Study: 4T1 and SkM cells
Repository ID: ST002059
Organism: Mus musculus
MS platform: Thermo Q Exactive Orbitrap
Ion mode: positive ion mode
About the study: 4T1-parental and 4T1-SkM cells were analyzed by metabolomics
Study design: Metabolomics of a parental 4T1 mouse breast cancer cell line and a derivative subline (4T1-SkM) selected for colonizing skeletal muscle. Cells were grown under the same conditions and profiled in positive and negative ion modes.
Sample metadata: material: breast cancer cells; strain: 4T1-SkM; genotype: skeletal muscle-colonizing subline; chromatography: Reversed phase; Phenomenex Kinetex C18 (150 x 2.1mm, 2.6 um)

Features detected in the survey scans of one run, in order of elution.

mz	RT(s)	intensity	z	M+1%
162.998	58	2.2e5	-	-
223.165	58	1.9e5	-	-
160.097	58	1.7e5	-	-
239.034	58	1.0e5	-	-
213.983	58	7.9e4	-	-
99.014	58	7.1e4	-	-
140.534	58	6.5e4	-	-
216.018	58	6.5e4	-	-
124.039	58	6.5e4	-	-
184.980	58	5.6e4	-	-
101.023	58	4.7e4	-	-
216.063	58	4.1e4	-	-
295.984	58	3.5e4	-	-
300.155	58	3.4e4	-	-
73.028	58	2.9e4	-	-
176.992	58	2.2e4	-	-
124.112	58	1.9e4	-	-
151.023	58	1.9e4	-	-
129.026	58	7.5e4	-	-
69.070	58	9.7e4	-	-
133.099	58	7.9e4	-	-
257.081	58	4.7e4	-	-
380.112	58	3.4e4	-	-
105.042	58	2.6e4	-	-
112.076	58	2.4e4	-	-
233.149	59	3.6e5	-	-
239.102	59	3.1e5	-	-
219.134	59	2.9e5	-	-
110.522	59	1.2e5	-	-
237.090	59	1.2e5	-	-
124.039	59	7.4e4	-	-
158.081	59	5.2e4	-	-
126.990	59	4.5e4	-	-
160.133	59	4.2e4	-	-
236.994	59	3.0e4	-	-
128.042	59	2.1e4	-	-
100.988	59	2.0e4	-	-
181.083	59	1.8e4	-	-
222.888	59	2.0e4	-	-
166.086	59	1.9e4	-	-
283.163	60	2.7e5	-	-
189.112	60	1.5e5	-	-
110.522	60	1.5e5	-	-
253.118	60	1.3e5	-	-
288.203	60	7.0e4	-	-
194.118	60	3.8e4	-	-
297.916	60	2.2e4	-	-
211.039	60	2.2e4	-	-
94.065	60	3.9e4	-	-
76.076	60	1.4e4	-	-
96.961	61	1.9e4	-	-
208.119	61	3.6e5	3	29
311.674	61	1.6e5	-	-
176.038	61	1.1e5	-	-
252.144	61	9.5e4	-	-
207.080	61	8.1e4	-	-
119.001	61	6.5e4	-	-
351.041	61	2.8e4	-	-
378.727	61	2.8e4	-	-
127.087	61	2.4e4	-	-
140.082	61	2.1e4	-	-
121.101	61	1.9e4	-	-
173.960	61	1.6e4	-	-
133.099	61	1.2e5	-	-
274.126	61	6.7e4	-	-
228.084	61	5.9e4	-	-
216.054	61	5.5e4	-	-
206.102	61	4.0e4	-	-
108.536	61	3.1e4	-	-
112.520	61	2.6e4	-	-
383.161	62	2.7e5	2	30
328.150	62	1.5e5	-	-
285.168	62	1.5e5	-	-
176.066	62	1.4e5	-	-
257.080	62	1.2e5	-	-
154.084	62	8.3e4	-	-
113.060	62	7.7e4	-	-
104.523	62	5.4e4	-	-
113.035	62	3.5e4	-	-
200.007	62	3.0e4	-	-
129.054	62	2.8e4	-	-
114.964	62	2.4e4	-	-
214.003	62	2.3e4	-	-
129.054	62	2.3e4	-	-
140.002	62	2.1e4	-	-
104.008	62	1.9e4	-	-
107.085	62	1.7e4	-	-
96.526	62	1.7e4	-	-
182.962	62	1.6e4	-	-
225.185	62	1.6e4	-	-
74.060	62	3.3e5	-	-
181.026	62	2.0e5	-	-
226.084	62	1.5e5	-	-
203.008	62	8.5e4	-	-
198.052	62	8.4e4	-	-
124.039	62	7.1e4	-	-
82.022	62	5.2e4	-	-
126.990	62	5.2e4	-	-
279.176	62	5.2e4	3	66
126.103	62	5.1e4	-	-
261.490	62	3.3e4	-	-
168.990	62	3.0e4	-	-
107.031	62	2.2e4	-	-
118.032	62	2.1e4	-	-
118.065	62	2.1e4	-	-
111.092	62	1.7e4	-	-
221.095	62	7.7e4	-	-
99.014	62	6.4e4	-	-
422.213	62	5.2e4	-	-
429.040	62	3.3e4	-	-
153.033	62	2.5e4	-	-
217.105	62	2.3e4	-	-
192.788	63	9.4e4	-	-
130.533	63	2.9e4	-	-
203.139	63	2.6e5	-	-
152.071	63	4.0e4	-	-
260.010	63	3.4e4	-	-
111.055	63	3.2e4	-	-
201.018	63	2.2e4	-	-
83.038	63	2.0e4	-	-
189.123	64	2.0e5	-	-
97.514	64	9.6e4	-	-
238.410	64	3.7e4	-	-
342.166	64	2.8e4	-	-
127.967	64	2.1e4	-	-
72.937	64	1.7e4	-	-
261.144	64	1.8e5	-	-
238.159	64	7.3e4	-	-
252.174	64	3.5e4	-	-
135.117	64	1.7e4	-	-
218.139	64	2.4e5	-	-
186.804	64	1.5e5	-	-
146.081	64	6.8e4	-	-
279.702	64	6.4e4	-	-
138.995	64	4.6e4	-	-
107.085	65	1.8e4	-	-
168.123	65	2.2e5	-	-
110.522	65	1.8e5	-	-
198.011	65	8.4e4	-	-
99.014	65	7.5e4	-	-
174.995	65	5.4e4	-	-
214.105	65	5.3e4	-	-
94.545	65	4.2e4	-	-
172.097	65	2.3e4	-	-
96.961	65	1.8e4	-	-
196.154	65	2.6e5	-	-
280.129	65	1.9e5	-	-
130.509	65	1.6e5	-	-
89.060	65	1.1e5	-	-
192.123	65	8.5e4	-	-
83.517	65	3.3e4	-	-
174.112	65	2.4e4	-	-
236.938	65	1.9e4	-	-
204.918	65	1.4e4	-	-
175.613	66	4.9e4	-	-
168.131	66	3.4e4	-	-
282.191	67	3.8e5	-	-
232.980	67	7.7e4	-	-
116.053	67	6.3e4	-	-
215.980	67	2.6e4	-	-
135.102	67	2.0e4	-	-
392.287	67	1.7e4	-	-
454.182	67	1.4e5	-	-
199.180	67	4.8e4	-	-
296.124	67	4.6e4	-	-
138.495	67	3.4e4	-	-
152.947	67	3.3e4	-	-
110.060	67	3.2e4	-	-
148.097	67	2.9e4	-	-
129.054	67	2.4e4	-	-
128.042	67	2.1e4	-	-
241.179	67	1.9e4	-	-
126.091	67	1.7e4	-	-
181.083	67	1.5e4	-	-
100.033	67	2.0e5	-	-
239.102	67	1.0e5	-	-
250.153	67	9.3e4	-	-
113.036	67	3.6e4	-	-
195.138	67	2.6e4	-	-
141.014	67	2.2e4	-	-
97.028	67	2.2e4	-	-
195.099	67	2.0e4	-	-
120.102	67	2.0e4	-	-
158.013	67	1.9e4	-	-
183.149	67	1.8e4	-	-
184.112	67	1.8e4	-	-
91.504	67	1.8e4	-	-
337.081	68	1.3e5	-	-
307.083	68	1.1e5	-	-
99.014	68	8.7e4	-	-
126.990	68	5.5e4	-	-
130.123	68	1.8e4	-	-
176.992	68	1.7e4	-	-
181.014	68	1.6e4	-	-
81.015	68	1.6e4	-	-
140.002	68	1.5e4	-	-
110.522	68	1.9e5	-	-
173.030	68	1.6e5	-	-
92.522	68	1.4e5	-	-
87.044	68	1.0e5	-	-
158.981	68	6.5e4	-	-
77.999	68	4.3e4	-	-
193.131	68	3.6e4	-	-
144.992	68	1.9e4	-	-
104.030	68	2.8e5	-	-
168.016	68	2.0e5	-	-
190.993	68	1.0e5	-	-
200.089	68	9.0e4	-	-
193.974	68	7.3e4	-	-
100.029	68	4.2e4	-	-
107.031	68	2.4e4	-	-
116.524	68	2.0e4	-	-
178.107	69	7.2e4	-	-
257.658	69	4.0e4	-	-
343.209	69	3.6e4	-	-
220.934	69	4.7e4	-	-
207.639	69	3.3e4	-	-
171.034	69	2.6e4	-	-
215.139	69	1.9e4	-	-
120.066	69	1.4e4	-	-
158.003	70	9.4e4	-	-
209.043	70	1.8e4	-	-
151.023	70	1.5e4	-	-
177.007	70	1.5e4	-	-
120.081	70	7.7e4	-	-
275.100	70	3.1e4	-	-
113.035	70	2.6e4	-	-
174.112	70	1.7e4	-	-
75.055	71	3.2e5	-	-
143.040	71	1.9e5	-	-
111.968	71	5.4e4	-	-
103.087	71	3.3e4	-	-
122.060	71	2.9e4	-	-
150.027	71	2.7e4	-	-
128.118	71	2.2e4	-	-
129.054	71	1.9e4	-	-
117.102	71	1.9e4	-	-
142.098	71	1.7e4	-	-
169.998	71	1.6e4	-	-
85.076	71	2.9e5	-	-
99.055	71	1.1e5	-	-
87.092	71	8.0e4	-	-
283.128	71	5.4e4	-	-
87.055	71	4.0e4	-	-
115.050	71	3.0e4	-	-
111.092	71	2.2e4	-	-
113.023	71	2.0e4	-	-
271.916	71	1.9e4	-	-
76.076	71	1.7e4	-	-
146.039	71	1.7e4	-	-
119.086	71	1.5e4	-	-
190.144	72	1.0e5	-	-
113.036	72	4.1e4	-	-
106.029	72	2.9e4	-	-
146.980	72	2.7e4	-	-
129.054	72	2.1e4	-	-
107.085	72	1.9e4	-	-
135.117	72	1.6e4	-	-
111.080	72	1.6e4	-	-
161.969	72	1.5e4	-	-
241.973	72	1.5e4	-	-
164.994	72	1.5e4	-	-
208.634	72	8.9e4	-	-
90.008	72	1.4e4	-	-
113.096	72	1.3e4	-	-
294.144	73	1.6e5	-	-
343.865	73	2.0e5	3	50
322.187	73	4.0e4	-	-
141.978	73	3.8e4	-	-
515.293	73	3.8e4	-	-
100.024	73	1.5e4	-	-
181.028	73	3.0e4	-	-
73.532	73	2.8e4	-	-
168.961	73	1.7e4	-	-
144.992	73	1.6e4	-	-
133.101	73	1.5e4	-	-
110.522	74	1.6e5	-	-
112.519	74	1.9e4	-	-
311.123	74	1.5e5	-	-
100.039	74	4.5e4	-	-
94.547	74	2.6e4	-	-
81.045	74	2.0e4	-	-
187.144	74	1.7e4	-	-
113.107	74	1.4e4	-	-
277.149	74	4.3e4	-	-
222.133	75	2.5e5	-	-
244.115	75	1.3e5	-	-
247.129	75	1.2e5	-	-
160.097	75	1.1e5	-	-
230.982	75	1.4e4	-	-
217.155	75	1.0e5	-	-
354.528	76	5.3e4	3	57
128.107	76	2.8e4	-	-
245.099	76	2.0e4	-	-
223.169	76	1.8e4	-	-
267.134	76	2.8e5	1	14
113.036	76	4.2e4	-	-
119.014	76	1.8e4	-	-
109.065	76	1.5e4	-	-
184.961	76	1.8e4	-	-
135.117	76	1.7e4	-	-
107.085	76	1.6e4	-	-
103.532	76	1.6e4	-	-
148.019	77	5.9e4	-	-
95.044	77	5.8e4	-	-
118.050	77	3.0e4	-	-
114.971	77	2.6e4	-	-
171.186	77	2.5e4	-	-
297.242	77	2.0e4	-	-
163.075	77	1.8e4	-	-
83.038	77	1.6e4	-	-
253.216	77	1.5e4	-	-
151.937	77	1.5e4	-	-
91.528	77	1.4e4	-	-
300.677	77	1.7e5	2	30
99.014	77	8.7e4	-	-
227.200	77	4.0e4	-	-
269.211	77	3.2e4	-	-
100.030	77	2.4e4	-	-
131.974	78	3.0e5	-	-
150.014	78	1.4e5	-	-
106.539	78	7.1e4	-	-
281.113	78	4.8e4	-	-
105.520	78	3.9e4	-	-
171.138	78	3.0e4	-	-
139.112	78	2.9e4	-	-
111.092	78	2.3e4	-	-
129.054	78	2.2e4	-	-
172.133	78	2.1e4	-	-
284.266	78	2.0e4	-	-
93.057	78	1.6e4	-	-
91.505	78	1.4e4	-	-
255.231	78	7.1e4	-	-
87.080	78	6.1e4	-	-
95.086	78	4.7e4	-	-
138.055	78	3.6e4	-	-
235.169	78	2.9e4	-	-
97.029	78	2.4e4	-	-
225.185	78	2.0e4	-	-
112.520	78	1.9e4	-	-
170.117	78	1.6e4	-	-
173.916	78	1.4e4	-	-
113.036	78	4.0e4	-	-
237.221	78	1.7e4	-	-
185.023	79	1.5e5	-	-
138.986	79	5.3e4	-	-
103.037	79	4.0e4	-	-
197.992	79	2.9e4	-	-
164.074	79	2.5e4	-	-
86.026	79	2.2e4	-	-
157.974	79	2.0e4	-	-
140.071	79	1.8e4	-	-
273.954	79	1.7e4	-	-
126.091	79	1.7e4	-	-
124.112	79	1.6e4	-	-
201.991	79	1.6e4	-	-
141.055	79	1.5e4	-	-
133.101	79	1.5e4	-	-
141.959	79	3.5e5	-	-
82.022	79	7.0e4	-	-
296.970	79	2.5e4	-	-
168.010	79	2.5e4	-	-
96.961	79	2.2e4	-	-
144.992	79	2.1e4	-	-
241.179	79	2.0e4	-	-
100.024	79	1.8e4	-	-
630.070	79	1.6e4	-	-
139.050	79	1.6e4	-	-
118.065	79	1.3e4	-	-
141.091	79	7.2e4	-	-
241.216	79	3.8e4	-	-
354.285	79	3.5e4	-	-
101.984	79	3.1e4	-	-
104.008	79	2.2e4	-	-
72.937	79	1.6e4	-	-
207.639	80	1.1e5	2	18
244.115	80	8.7e4	-	-
91.524	80	4.7e4	-	-
173.117	80	4.6e4	-	-
145.000	80	4.5e4	-	-
250.093	80	4.3e4	-	-
113.036	80	4.3e4	-	-
213.185	80	3.6e4	-	-
128.019	80	3.3e4	-	-
181.122	80	3.1e4	-	-
197.117	80	2.2e4	-	-
195.099	80	1.8e4	-	-
252.943	80	1.8e4	-	-
161.970	80	1.6e4	-	-
146.053	80	1.5e4	-	-
209.042	80	1.5e4	-	-
159.065	80	1.3e4	-	-
126.990	80	5.5e4	-	-
170.961	80	1.8e4	-	-
224.633	80	1.6e4	-	-
215.983	80	1.6e4	-	-
169.122	81	3.7e4	-	-
83.536	81	2.9e4	-	-
114.558	81	1.9e4	-	-
127.050	81	6.9e4	-	-
